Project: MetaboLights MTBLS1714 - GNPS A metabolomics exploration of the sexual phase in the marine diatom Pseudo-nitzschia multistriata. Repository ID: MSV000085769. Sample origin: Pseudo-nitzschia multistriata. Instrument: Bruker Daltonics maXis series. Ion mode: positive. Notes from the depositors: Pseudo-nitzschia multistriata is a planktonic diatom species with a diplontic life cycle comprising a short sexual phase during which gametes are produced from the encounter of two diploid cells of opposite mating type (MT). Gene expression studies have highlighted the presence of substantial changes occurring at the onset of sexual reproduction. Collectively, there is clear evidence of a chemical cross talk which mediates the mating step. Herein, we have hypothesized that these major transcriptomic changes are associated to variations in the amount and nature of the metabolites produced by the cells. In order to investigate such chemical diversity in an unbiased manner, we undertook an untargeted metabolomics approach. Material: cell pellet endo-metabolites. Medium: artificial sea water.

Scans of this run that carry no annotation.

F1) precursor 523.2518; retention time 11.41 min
<peaks>
104.1073 645,
184.0736 1743,
521.2360 442,
523.2528 10000
</peaks>

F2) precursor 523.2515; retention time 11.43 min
<peaks>
86.0971 283,
104.1075 465,
184.0734 1074,
521.2383 381,
523.2513 10000
</peaks>

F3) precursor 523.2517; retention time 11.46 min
<peaks>
104.1071 413,
184.0739 1006,
521.2352 403,
523.2506 10000
</peaks>

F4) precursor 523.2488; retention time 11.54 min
<peaks>
104.1075 373,
184.0743 780,
521.2385 406,
523.2516 10000
</peaks>

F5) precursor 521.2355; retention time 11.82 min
<peaks>
104.1074 525,
184.0735 1054,
521.2355 10000
</peaks>

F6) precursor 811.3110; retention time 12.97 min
<peaks>
409.1618 2026,
410.1661 507,
425.1367 10000,
426.1401 2397,
427.1369 729
</peaks>

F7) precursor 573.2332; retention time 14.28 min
<peaks>
184.0734 1337,
573.2324 10000
</peaks>

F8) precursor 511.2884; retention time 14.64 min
<peaks>
184.0742 1093,
453.2010 248,
511.2882 10000
</peaks>

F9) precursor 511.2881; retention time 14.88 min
<peaks>
86.0965 528,
104.1071 2092,
184.0739 1716,
453.2024 1340,
511.2885 10000
</peaks>

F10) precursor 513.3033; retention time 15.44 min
<peaks>
86.0964 1366,
124.9999 1278,
184.0736 10000,
261.2206 455,
513.3039 7422
</peaks>

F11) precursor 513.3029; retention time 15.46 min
<peaks>
86.0963 169,
184.0732 1390,
513.3023 10000
</peaks>

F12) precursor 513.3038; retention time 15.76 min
<peaks>
86.0964 726,
104.1070 2128,
124.9998 549,
184.0736 2512,
513.3029 10000
</peaks>

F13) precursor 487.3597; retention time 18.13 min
<peaks>
313.2734 1227,
314.2769 447,
487.3602 10000
</peaks>

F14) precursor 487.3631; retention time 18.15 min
<peaks>
313.2735 1058,
487.3593 10000
</peaks>

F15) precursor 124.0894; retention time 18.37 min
<peaks>
83.0604 480,
122.0965 2805,
124.0872 10000
</peaks>

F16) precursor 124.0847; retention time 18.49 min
<peaks>
83.0602 400,
122.0965 2252,
124.0871 10000
</peaks>

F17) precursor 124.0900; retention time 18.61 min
<peaks>
83.0601 505,
122.0966 2482,
124.0871 10000
</peaks>

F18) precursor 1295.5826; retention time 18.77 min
<peaks>
659.2856 10000,
660.2892 3313,
661.2920 675,
977.4354 607,
977.9370 446,
978.4383 528,
1295.5812 1960
</peaks>

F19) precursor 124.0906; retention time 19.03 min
<peaks>
83.0599 504,
122.0968 2905,
124.0871 10000
</peaks>

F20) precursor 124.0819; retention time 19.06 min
<peaks>
83.0605 1255,
122.0965 10000
</peaks>

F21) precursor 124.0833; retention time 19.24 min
<peaks>
83.0607 448,
122.0962 3030,
124.0870 10000
</peaks>

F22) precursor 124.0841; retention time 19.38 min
<peaks>
83.0605 470,
122.0964 4185,
124.0870 10000
</peaks>

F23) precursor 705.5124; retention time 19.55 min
<peaks>
90.9770 480,
226.9512 1027,
705.5109 10000
</peaks>

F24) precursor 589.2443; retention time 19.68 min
<peaks>
413.1758 586,
427.1909 1281,
428.1968 933,
441.2062 981,
442.2124 1132,
443.2193 789,
457.2370 1044,
469.1995 450,
589.2440 10000
</peaks>

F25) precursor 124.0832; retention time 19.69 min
<peaks>
83.0602 1011,
106.0648 447,
122.0964 3750,
124.0871 10000
</peaks>

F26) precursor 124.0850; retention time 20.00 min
<peaks>
83.0602 676,
106.0653 464,
122.0962 3254,
124.0870 10000
</peaks>

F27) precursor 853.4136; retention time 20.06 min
<peaks>
329.0263 437,
783.4281 493,
853.4128 10000
</peaks>

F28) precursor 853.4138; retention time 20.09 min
<peaks>
198.9653 209,
329.0265 370,
575.1901 236,
605.2340 252,
853.4122 10000
</peaks>

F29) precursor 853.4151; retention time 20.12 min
<peaks>
270.9862 347,
329.0282 568,
575.1889 517,
605.2365 362,
853.4130 10000
</peaks>

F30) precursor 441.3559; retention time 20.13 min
<peaks>
441.3550 10000
</peaks>

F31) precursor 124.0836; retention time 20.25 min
<peaks>
79.0545 253,
82.0651 432,
83.0601 561,
122.0968 2556,
124.0870 10000
</peaks>

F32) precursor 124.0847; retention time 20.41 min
<peaks>
79.0543 367,
83.0602 818,
106.0647 410,
122.0963 2927,
124.0868 10000
</peaks>

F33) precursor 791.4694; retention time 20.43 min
<peaks>
226.9523 494,
489.2449 761,
791.4678 10000
</peaks>

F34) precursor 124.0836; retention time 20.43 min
<peaks>
83.0604 368,
107.0723 373,
122.0963 3708,
124.0869 10000
</peaks>

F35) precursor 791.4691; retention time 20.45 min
<peaks>
226.9521 311,
489.2441 761,
490.2480 240,
543.2916 315,
791.4682 10000
</peaks>

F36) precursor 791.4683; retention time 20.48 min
<peaks>
91.0538 449,
489.2449 606,
791.4686 10000
</peaks>

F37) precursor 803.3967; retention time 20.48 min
<peaks>
184.0731 566,
226.9506 434,
329.0274 724,
555.2200 450,
803.3973 10000
</peaks>

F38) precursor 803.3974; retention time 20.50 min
<peaks>
168.9540 276,
184.0733 586,
270.9865 327,
329.0286 391,
555.2212 373,
575.1898 297,
803.3980 10000
</peaks>

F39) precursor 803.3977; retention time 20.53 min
<peaks>
184.0723 246,
226.9511 194,
228.9749 204,
270.9854 382,
329.0279 353,
555.2208 243,
575.1902 358,
803.3972 10000
</peaks>

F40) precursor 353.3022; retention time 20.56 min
<peaks>
99.0624 446,
353.3024 10000
</peaks>

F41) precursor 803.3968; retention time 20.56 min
<peaks>
184.0739 617,
329.0262 424,
555.2172 336,
575.1886 364,
803.3969 10000
</peaks>

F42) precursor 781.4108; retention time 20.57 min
<peaks>
184.0732 1045,
325.2341 602,
345.2049 553,
551.2497 546,
555.4010 10000,
556.4052 3989,
781.4174 1376
</peaks>

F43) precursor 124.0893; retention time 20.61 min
<peaks>
83.0602 633,
107.0728 318,
122.0966 3303,
124.0868 10000
</peaks>

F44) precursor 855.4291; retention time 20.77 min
<peaks>
329.0278 530,
855.4280 10000
</peaks>

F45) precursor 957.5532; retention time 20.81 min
<peaks>
97.0285 270,
655.3284 308,
957.5546 10000
</peaks>

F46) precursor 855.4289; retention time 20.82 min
<peaks>
329.0286 532,
855.4283 10000
</peaks>

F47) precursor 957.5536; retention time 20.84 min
<peaks>
85.0285 167,
97.0281 135,
226.9522 130,
655.3301 221,
957.5538 10000
</peaks>

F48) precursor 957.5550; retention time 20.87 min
<peaks>
655.3306 241,
957.5546 10000
</peaks>

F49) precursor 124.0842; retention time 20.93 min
<peaks>
83.0602 361,
106.0649 381,
122.0966 3528,
124.0873 10000
</peaks>

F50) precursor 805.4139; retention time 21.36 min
<peaks>
90.9770 460,
226.9518 768,
329.0266 640,
577.2050 465,
805.4129 10000
</peaks>

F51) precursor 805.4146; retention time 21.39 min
<peaks>
90.9766 482,
226.9510 393,
329.0280 432,
577.2051 379,
805.4142 10000
</peaks>

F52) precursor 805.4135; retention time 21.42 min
<peaks>
329.0259 401,
577.2036 379,
805.4129 10000
</peaks>

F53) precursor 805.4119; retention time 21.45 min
<peaks>
226.9505 529,
577.2075 405,
805.4136 10000
</peaks>

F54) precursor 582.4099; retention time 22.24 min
<peaks>
226.9525 611,
242.9252 633,
342.2011 1270,
582.4096 10000
</peaks>

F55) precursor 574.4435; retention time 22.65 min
<peaks>
334.2357 533,
574.4430 10000
</peaks>

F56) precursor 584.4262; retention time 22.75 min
<peaks>
120.0045 170,
298.2378 233,
342.2010 1043,
343.2030 221,
584.4259 10000
</peaks>

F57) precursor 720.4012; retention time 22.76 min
<peaks>
342.2013 1404,
584.4258 10000,
585.4293 3206,
586.4343 574,
652.4154 421
</peaks>

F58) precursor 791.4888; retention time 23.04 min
<peaks>
723.5010 10000,
724.5046 4849,
725.5090 1392
</peaks>

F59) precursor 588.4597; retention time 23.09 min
<peaks>
587.3680 562,
588.4585 10000
</peaks>

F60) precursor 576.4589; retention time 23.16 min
<peaks>
265.9628 180,
334.2341 263,
576.4594 10000
</peaks>

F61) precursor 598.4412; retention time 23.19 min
<peaks>
226.9514 770,
356.2163 1185,
357.2195 287,
598.4408 10000
</peaks>

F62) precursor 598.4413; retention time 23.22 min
<peaks>
226.9516 443,
312.2541 270,
356.2164 1219,
357.2208 266,
598.4412 10000
</peaks>

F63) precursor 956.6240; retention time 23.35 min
<peaks>
226.9517 758,
415.1902 700,
430.2127 610,
444.2293 1053,
457.2361 1488,
458.2436 691,
459.2159 984,
460.2220 933,
485.2306 1180,
486.2044 748,
487.2472 601,
503.2431 1545,
515.2421 750,
516.2463 633,
531.2378 1251,
559.2324 674,
591.2586 10000,
592.2622 3533,
593.2637 681,
869.5548 2334,
870.5581 1521,
956.6228 2462
</peaks>
